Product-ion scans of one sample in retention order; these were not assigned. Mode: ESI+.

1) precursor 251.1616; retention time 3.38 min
(251.161 100)
(195.102 27)
(191.099 25)
(194.015 24)
(191.017 23)
(232.079 20)
(111.120 20)
(171.082 19)
(137.129 13)
(209.142 12)

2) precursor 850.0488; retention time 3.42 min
(808.004 100)
(850.044 78)
(675.979 25)
(175.987 17)
(809.000 17)
(271.060 10)
(227.919 10)
(563.969 10)
(810.012 10)
(161.026 10)
(164.967 8)
(343.099 8)
(789.993 8)
(297.934 8)
(635.949 8)
(695.986 7)
(471.964 7)
(472.941 7)
(375.142 7)
(431.955 7)
(434.940 7)
(228.912 7)
(319.929 7)
(359.949 7)
(321.117 6)
(257.035 6)
(457.981 6)
(433.221 6)

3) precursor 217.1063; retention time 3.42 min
(217.105 100)
(181.163 35)
(181.121 30)
(121.014 26)
(174.995 22)
(112.116 17)
(201.110 16)
(166.955 13)
(173.087 12)
(97.100 6)

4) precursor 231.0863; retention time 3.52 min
(231.084 100)
(122.099 44)
(215.127 42)
(131.028 35)
(97.067 33)
(151.075 28)
(157.080 23)
(122.056 22)
(144.990 18)
(197.110 17)
(183.173 17)
(95.086 13)
(205.035 12)

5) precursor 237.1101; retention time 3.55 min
(131.032 100)
(237.108 36)
(161.010 22)
(123.122 21)
(138.131 21)
(85.065 21)
(219.149 19)
(202.128 18)
(173.016 17)
(189.047 17)
(181.118 16)
(172.040 16)
(187.065 16)
(117.056 15)
(221.076 11)

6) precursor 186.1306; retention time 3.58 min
(186.130 100)
(163.116 95)
(181.127 36)
(145.109 28)
(164.116 20)
(99.062 18)
(167.101 16)
(75.033 15)
(151.151 14)
(127.092 13)
(123.078 12)
(181.010 10)
(173.009 10)
(167.020 9)
(133.015 6)
(104.108 5)

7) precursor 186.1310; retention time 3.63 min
(163.112 100)
(186.129 69)
(181.123 38)
(164.118 20)
(127.093 20)
(75.045 18)
(139.102 14)
(168.145 14)
(121.068 14)
(97.096 13)
(100.079 13)
(149.009 13)
(98.978 12)
(145.105 11)
(149.094 10)
(150.994 10)
(100.953 9)
(123.075 8)
(167.104 8)
(156.104 7)
(151.075 6)

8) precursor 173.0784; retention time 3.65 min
(173.077 100)
(130.999 9)
(139.115 8)

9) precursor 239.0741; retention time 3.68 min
(131.032 100)
(132.036 15)
(221.116 13)
(137.132 13)
(203.167 12)
(85.099 10)
(139.109 10)
(223.203 9)
(221.153 9)
(177.074 9)
(237.211 9)
(194.099 9)
(205.193 9)
(175.100 7)
(139.043 7)
(214.994 7)
(95.081 3)

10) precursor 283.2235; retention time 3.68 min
(283.225 100)
(137.061 21)
(173.077 20)
(98.095 19)
(267.158 17)
(107.085 15)
(182.929 15)
(199.174 15)
(266.158 15)
(251.071 14)
(265.171 14)
(242.142 14)
(174.921 10)
(193.073 9)
(281.211 8)

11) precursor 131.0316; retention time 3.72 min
(131.032 100)
(90.972 14)
(113.061 12)

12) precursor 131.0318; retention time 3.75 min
(131.032 100)
(99.007 9)
(113.062 6)

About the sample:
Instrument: maXis
Run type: blank
Dataset: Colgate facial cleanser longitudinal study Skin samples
